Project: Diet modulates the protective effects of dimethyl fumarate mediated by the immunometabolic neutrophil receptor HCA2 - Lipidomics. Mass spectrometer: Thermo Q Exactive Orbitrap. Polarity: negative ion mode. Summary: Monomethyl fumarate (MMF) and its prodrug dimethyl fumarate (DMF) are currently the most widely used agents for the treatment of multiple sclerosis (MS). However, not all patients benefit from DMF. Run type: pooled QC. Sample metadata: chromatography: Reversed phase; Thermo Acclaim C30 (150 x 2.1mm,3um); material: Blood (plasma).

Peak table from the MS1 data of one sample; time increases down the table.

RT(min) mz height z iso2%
2.62 1107.6613 3.4e6 1 23
2.62 1151.6482 2.0e6 1 20
2.62 1626.9906 7.7e5 1 -
2.62 578.3451 6.5e5 1 -
2.62 1670.9809 6.2e5 1 -
2.62 1694.9812 5.1e5 1 -
2.62 325.1832 4.2e5 1 -
2.62 608.3560 4.2e5 1 -
2.62 1738.9678 3.8e5 1 -
2.67 504.3085 3.1e7 1 5
2.67 1083.6611 5.8e6 1 23
2.67 279.2321 2.5e6 1 -
2.67 500.2771 2.5e6 1 -
2.67 632.3171 2.2e6 1 -
2.67 558.2824 1.0e6 1 -
2.67 1219.6337 9.2e5 1 24
2.67 1602.9916 7.9e5 1 47
2.67 526.3133 6.0e5 1 -
2.67 700.3044 6.0e5 1 -
2.67 1287.6218 3.9e5 1 -
2.72 476.2771 2.0e6 1 -
2.76 534.2826 7.6e5 1 -
2.93 590.3460 3.7e6 1 -
2.93 530.3246 2.4e6 1 6
2.93 614.3459 2.2e6 1 -
2.93 554.3246 1.5e6 1 6
3.09 540.3299 8.3e7 1 6
3.09 480.3088 2.6e7 1 4
3.09 1035.6624 8.6e6 1 18
3.09 1103.6493 2.8e6 1 22
3.09 608.3175 2.1e6 1 7
3.09 1530.9926 2.0e6 1 37
3.09 1171.6366 1.2e6 1 30
3.09 1598.9801 1.1e6 1 -
3.09 1666.9686 7.3e5 1 41
3.09 1239.6229 6.3e5 1 24
3.09 530.3014 3.9e5 1 -
3.15 255.2326 1.0e6 1 -
3.15 676.3050 8.1e5 1 -
3.15 554.3453 6.7e5 1 36
3.15 1085.6772 4.4e5 - -
3.15 584.3563 4.4e5 1 -
3.15 1557.0074 4.3e5 1 45
3.15 1624.9967 3.8e5 1 -
3.15 1734.9553 3.7e5 1 -
3.19 1061.6780 2.1e6 1 22
3.19 1068.7217 4.1e5 - -
3.24 573.3894 4.4e6 1 7
3.24 513.3681 2.7e6 1 5
3.24 452.2776 1.9e6 1 -
3.24 510.2826 9.4e5 1 -
3.24 1129.6645 9.0e5 1 18
3.24 1197.6528 4.9e5 1 34
3.24 1584.0255 3.4e5 - -
3.29 566.3457 3.5e7 1 6
3.29 506.3243 1.8e7 1 5
3.29 1087.6936 2.3e6 1 23
3.29 634.3334 1.5e6 1 -
3.29 281.2481 1.3e6 1 -
3.29 1155.6811 9.9e5 1 19
3.29 1223.6667 6.7e5 1 25
3.29 1094.7368 5.6e5 1 -
3.29 1291.6558 3.4e5 1 17
3.33 702.3209 6.5e5 1 -
3.38 478.2936 1.4e6 1 -
3.38 485.3374 1.0e6 1 -
3.38 536.2993 5.1e5 1 -
3.46 592.3631 6.3e5 1 7
3.46 532.3417 4.1e5 1 -
3.51 655.4234 3.8e5 1 11
3.59 466.3313 4.1e5 1 3
3.59 526.3528 3.5e5 1 6
3.63 554.3479 7.5e5 1 5
3.74 599.3223 7.1e5 1 7
3.97 568.4085 3.4e5 - -
4.02 568.3616 6.0e7 1 6
4.02 508.3401 3.4e7 1 5
4.02 1091.7250 6.1e6 1 21
4.02 1159.7121 3.6e6 1 19
4.02 636.3491 3.5e6 1 6
4.02 283.2638 2.7e6 1 2
4.02 1227.6984 2.6e6 1 23
4.02 704.3368 1.7e6 1 7
4.02 1683.0737 1.5e6 1 33
4.02 1615.0864 1.4e6 1 43
4.02 1295.6859 1.4e6 1 24
4.02 1751.0611 1.1e6 1 48
4.02 1363.6737 8.1e5 1 21
4.02 1819.0485 8.0e5 1 40
4.02 582.3773 6.0e5 1 -
4.02 1887.0344 4.8e5 1 46
4.02 2207.4375 4.2e5 - -
4.02 2274.4153 4.0e5 - -
4.02 1149.6842 3.4e5 1 33
4.06 538.3143 1.3e6 1 -
4.06 594.3770 1.0e6 1 6
4.06 772.3242 8.4e5 1 13
4.06 534.3557 7.0e5 1 -
4.06 840.3122 4.9e5 1 -
4.06 1431.6609 4.2e5 1 23
4.06 1003.6725 4.2e5 1 -
4.10 480.3091 2.6e6 1 5
4.10 908.3001 3.5e5 1 -
4.38 582.3814 3.9e5 1 5
5.03 465.3045 2.7e7 1 4
5.03 533.2921 2.2e6 1 4
5.03 601.2799 8.5e5 1 6
5.03 550.2825 8.5e5 1 -
5.03 669.2675 7.4e5 1 10
5.03 737.2554 7.1e5 1 15
5.03 953.5986 4.7e5 1 26
5.03 873.2302 4.2e5 1 15
5.03 523.2632 4.0e5 1 36
5.05 805.2427 4.7e5 1 13
5.22 915.6030 6.9e5 1 21
5.33 479.3216 4.4e5 1 4
5.70 605.4072 5.4e5 1 7
5.70 493.3364 3.5e5 1 -
5.72 691.5046 5.1e5 1 14
5.72 631.4831 3.6e5 1 10
5.75 736.5207 6.9e6 1 12
5.75 804.5081 1.1e6 1 16
5.75 940.4835 3.6e5 1 20
5.75 1008.4703 3.5e5 1 19
6.53 574.4521 1.2e6 1 5
6.92 659.5138 7.5e5 1 9
6.94 719.5352 1.5e6 1 10
6.99 764.5506 1.8e6 1 14
7.05 1370.7782 3.0e6 1 32
7.05 1438.7657 6.5e5 1 35
7.08 722.4978 1.1e6 1 10
7.08 898.5605 7.9e5 1 19
7.08 662.4766 3.5e5 1 8
7.11 848.5449 8.1e5 1 -
7.14 745.5505 2.7e6 1 12
7.14 685.5288 9.8e5 1 11
7.14 813.5379 4.8e5 - -
7.17 881.5243 3.8e5 1 17
7.19 748.5138 6.2e5 1 10
7.30 798.5299 1.1e6 1 14
7.41 588.4667 7.1e5 1 7
7.44 874.5613 2.8e6 1 16
7.44 942.5487 4.7e5 1 21
7.44 892.5325 3.5e5 1 -
7.46 824.5455 2.4e6 1 -
7.52 774.5296 3.2e6 1 12
7.52 881.5194 7.2e5 1 18
7.52 714.5084 5.6e5 1 12
7.52 842.5169 4.0e5 1 12
7.62 848.5451 4.8e5 1 -
7.65 673.5288 6.2e5 1 9
7.65 1004.5063 4.4e5 1 27
7.65 1072.4936 3.5e5 1 33
7.69 733.5503 1.5e6 1 12
7.69 740.5237 8.0e5 1 15
7.69 868.5317 6.8e5 1 23
7.69 936.5196 5.2e5 1 27
7.71 800.5449 5.7e6 1 13
7.75 850.5605 1.2e7 1 16
7.75 918.5480 1.7e6 1 20
7.75 986.5352 1.2e6 1 17
7.75 790.5401 1.0e6 1 11
7.75 1054.5226 9.2e5 1 18
7.75 1122.5096 6.8e5 1 21
7.75 1190.4967 5.0e5 1 17
7.79 732.5629 1.1e6 - -
7.79 778.5685 4.8e5 1 11
7.87 857.5187 1.6e7 1 15
7.87 925.5065 2.3e6 1 15
7.87 993.4939 1.2e6 1 15
7.87 1061.4811 1.0e6 1 15
7.87 1129.4681 6.3e5 1 17
7.87 763.5607 4.6e5 1 -
7.87 1197.4554 4.6e5 1 -
7.99 826.5611 1.9e7 1 14
7.99 883.5348 7.3e6 1 17
7.99 894.5484 2.5e6 1 17
7.99 766.5396 2.0e6 1 14
7.99 962.5359 1.7e6 1 20
7.99 1030.5234 1.2e6 1 16
7.99 951.5222 1.1e6 1 13
7.99 1098.5101 8.5e5 1 18
7.99 1019.5098 5.8e5 1 22
7.99 1087.4972 4.0e5 1 37
8.03 900.5772 6.6e5 1 18
8.03 1166.4982 5.3e5 1 20
8.03 1234.4841 3.6e5 1 21
8.08 833.5197 4.9e6 1 14
8.08 812.5461 5.7e5 1 -
8.12 901.5081 6.8e5 1 15
8.12 969.4945 3.5e5 1 22
8.17 1474.8440 6.5e5 1 40
8.20 859.5364 2.0e6 1 14
8.23 820.5158 9.4e5 1 14
8.31 800.5462 3.7e6 1 14
8.31 740.5245 5.2e5 - -
8.31 936.5215 3.6e5 1 17
8.31 738.5096 3.6e5 1 -
8.31 1173.7622 3.5e5 1 -
8.34 1175.7773 1.6e6 1 36
8.34 788.5464 1.2e6 1 -
8.34 868.5338 4.8e5 - -
8.41 1122.5100 8.5e5 1 23
8.41 1190.4973 5.0e5 1 22
8.45 1054.5229 1.5e6 1 24
8.45 828.5642 1.5e6 1 17
8.45 814.5606 7.2e5 - -
8.45 951.5277 7.0e5 1 12
8.45 2427.6625 6.4e5 - -
8.45 1860.0792 5.7e5 1 73
8.45 1825.0738 4.5e5 1 44
8.45 2531.6586 3.5e5 - -
8.50 850.5606 8.1e7 1 16
8.50 747.5658 3.4e7 1 11
8.50 687.5442 1.2e7 1 11
8.50 790.5389 7.5e6 1 17
8.50 918.5480 6.2e6 1 17
8.50 815.5537 3.2e6 1 22
8.50 986.5353 2.9e6 1 19
8.50 1553.1248 2.8e6 1 47
8.50 1656.1194 2.6e6 1 59
8.50 883.5381 1.9e6 1 19
8.50 1724.1059 1.7e6 1 61
8.50 1621.1121 1.7e6 1 62
8.50 1689.1006 1.3e6 1 56
8.50 1792.0924 1.1e6 1 56
8.50 864.5753 8.2e5 1 18
8.50 1757.0862 7.8e5 1 48
8.50 1450.1308 7.7e5 1 -
8.50 714.5527 6.9e5 1 -
8.50 840.5323 4.7e5 1 40
8.50 2360.6777 4.6e5 - -
8.50 760.5575 4.5e5 - -
8.50 1518.1191 4.5e5 1 -
8.50 2494.6454 4.2e5 1 105
8.50 1928.0679 3.7e5 1 63
8.50 2461.6566 3.5e5 1 -
8.55 1682.1362 5.7e5 1 45
8.55 860.5367 5.4e5 - -
8.55 1019.5158 4.2e5 - -
8.61 876.5766 1.2e7 1 16
8.61 750.5294 3.1e6 1 12
8.61 796.5138 1.6e6 1 -
8.61 944.5642 1.3e6 1 18
8.61 690.5085 6.4e5 1 -
8.65 782.6387 7.5e6 1 11
8.65 722.6172 1.7e6 1 10
8.65 1012.5514 7.6e5 1 19
8.65 753.5423 7.5e5 1 -
8.65 1398.8106 6.5e5 1 30
8.65 1080.5394 4.9e5 1 -
8.70 850.6220 1.0e6 1 -
8.70 918.6130 6.0e5 1 -
8.70 986.6004 4.0e5 1 -
8.74 844.5324 1.2e6 1 -
8.74 822.5300 1.1e6 1 -
8.74 871.5351 1.1e6 1 13
8.74 912.5207 8.0e5 1 -
8.74 980.5084 5.6e5 1 -
8.74 1048.4967 4.0e5 1 -
8.74 836.5817 3.5e5 - -
8.79 776.5451 1.6e7 1 13
8.79 716.5238 2.7e6 1 9
8.79 1098.5101 5.5e5 1 -
8.79 830.4955 4.9e5 - -
8.79 627.4994 4.0e5 - -
8.83 762.5081 5.0e6 1 11
8.83 1558.1044 1.5e6 1 -
8.83 1030.5228 1.1e6 1 17
8.83 773.5814 1.0e6 1 -
8.83 1626.0952 6.7e5 1 -
8.83 972.4906 6.1e5 1 30
8.83 1040.4790 4.3e5 1 23
8.83 1694.0810 4.2e5 1 -
8.83 902.5920 4.2e5 1 -
8.83 1545.0729 3.9e5 - -
8.89 826.5609 2.0e8 1 -
8.89 766.5391 2.3e7 1 13
8.89 1608.1195 1.3e7 1 54
8.89 894.5478 8.1e6 1 15
8.89 1676.1078 4.1e6 1 54
8.89 962.5353 2.7e6 1 -
8.89 840.5752 1.9e6 1 13
8.89 2389.6688 1.9e6 1 -
8.89 1744.0945 1.7e6 1 59
8.89 2457.6548 1.1e6 1 -
8.89 772.5137 9.7e5 1 -
8.89 1522.1070 8.4e5 1 -
8.89 816.5307 7.5e5 1 -
8.89 1812.0806 7.5e5 1 61
8.89 2525.6440 6.6e5 1 106
8.89 870.5864 5.4e5 1 -
8.89 2366.6682 4.1e5 - -
8.89 767.4855 3.6e5 - -
8.89 1754.0519 3.5e5 - -
8.94 740.5467 1.1e7 1 -
8.94 698.5576 2.3e6 1 -
8.94 788.5232 1.2e6 1 -
8.94 2483.6722 7.0e5 1 -
8.94 2415.6889 6.8e5 1 -
8.94 739.5404 6.1e5 - -
8.94 808.5344 4.6e5 - -
8.94 843.5487 4.5e5 - -
8.94 2595.6397 3.8e5 - -
8.94 2551.6526 3.5e5 - -
8.99 852.5758 4.8e7 1 15
8.99 792.5558 4.1e6 1 14
8.99 1634.1341 4.0e6 1 51
8.99 920.5637 2.8e6 1 -
8.99 1702.1233 1.7e6 1 59
8.99 988.5509 9.3e5 1 -
8.99 1770.1097 8.5e5 - -
8.99 1838.0969 5.0e5 - -
8.99 866.5909 5.0e5 - -
8.99 2553.6641 3.7e5 - -
9.05 1584.1197 4.1e6 1 -
9.05 1611.1342 3.4e6 1 -
9.05 1652.1089 1.8e6 1 -
9.05 1679.1217 1.6e6 - -
9.05 1747.1075 7.0e5 - -
9.05 1720.0994 6.9e5 1 -
9.05 849.6121 6.6e5 1 -
9.05 2435.6667 6.0e5 1 -
9.05 2409.6546 5.7e5 1 -
9.05 2503.6529 3.9e5 1 -
9.05 2477.6397 3.4e5 1 -
9.11 859.5336 1.7e6 1 -
9.11 2367.6844 1.0e6 1 83
9.11 2341.6710 7.9e5 1 -
9.11 798.5292 7.4e5 1 -
9.11 805.5233 5.5e5 - -
9.16 802.5611 2.8e8 1 13
9.16 742.5393 4.1e7 1 11
9.16 1560.1203 2.7e7 1 46
9.16 870.5477 8.3e6 1 14
9.16 1628.1063 5.7e6 1 48
9.16 2317.6722 5.0e6 1 -
9.16 816.5756 2.8e6 1 14
9.16 2385.6585 2.1e6 1 102
9.16 1696.0953 1.5e6 1 57
9.16 846.5864 9.4e5 1 -
9.16 2453.6453 7.9e5 1 106
9.16 293.1755 6.7e5 - -
9.16 749.5812 5.8e5 1 -
9.16 743.4874 5.8e5 1 -
9.16 438.0977 4.8e5 - -
9.16 884.5648 4.2e5 - -
9.16 688.4908 3.7e5 - -
9.16 1574.1356 3.4e5 - -
9.21 909.5499 1.3e6 - -
9.21 361.1630 1.0e6 1 -
9.21 885.5493 7.9e5 1 23
9.21 794.5307 3.8e5 1 -
9.27 738.5085 7.4e6 1 11
9.27 1586.1339 6.7e6 1 44
9.27 2411.6689 9.4e5 1 100
9.27 2370.7011 8.1e5 1 28
9.27 822.5286 5.6e5 1 -
9.27 1764.0827 5.3e5 1 -
9.27 806.4975 5.1e5 1 -
9.27 819.5508 5.0e5 1 17
9.27 2479.6590 4.7e5 1 105
9.27 834.5646 4.0e5 1 -
9.33 828.5763 5.8e7 1 15
9.33 768.5554 6.3e6 1 12
9.33 896.5641 4.0e6 1 14
9.33 1654.1241 2.3e6 1 50
9.33 938.5360 2.1e6 1 17
9.33 1613.1549 1.6e6 1 17
9.33 1722.1112 1.2e6 1 53
9.33 1680.1389 7.6e5 1 49
9.33 1790.0980 7.4e5 1 48
9.33 2438.6934 5.6e5 1 -
9.33 1748.1255 5.0e5 1 41
9.33 2506.6791 3.6e5 1 -
9.33 554.5150 3.5e5 - -
9.38 835.5345 2.4e6 1 -
9.38 964.5514 1.7e6 1 17
9.38 1858.0840 4.0e5 1 51
9.43 764.5240 4.1e6 1 -
9.43 1006.5236 1.2e6 1 14
9.43 1032.5392 1.0e6 1 18
9.43 864.5770 6.9e5 - -
9.43 1074.5108 6.7e5 1 17
9.43 1100.5264 5.6e5 1 -
9.43 832.5115 5.1e5 1 -
9.43 1168.5142 3.6e5 1 -
9.47 780.5197 7.3e5 1 -
9.47 1142.4975 4.9e5 1 -
9.52 1069.5547 3.6e5 1 -
9.56 714.5087 3.5e6 1 10
9.56 865.5923 2.3e6 1 20
9.56 933.5802 1.1e6 1 17
9.56 988.5521 9.7e5 1 -
9.56 1001.5666 5.9e5 1 -
9.56 782.4958 4.1e5 - -
9.56 1056.5409 4.0e5 1 -
9.56 1555.1650 3.9e5 1 -
9.56 1649.1687 3.4e5 1 54
9.62 852.5767 3.1e7 1 25
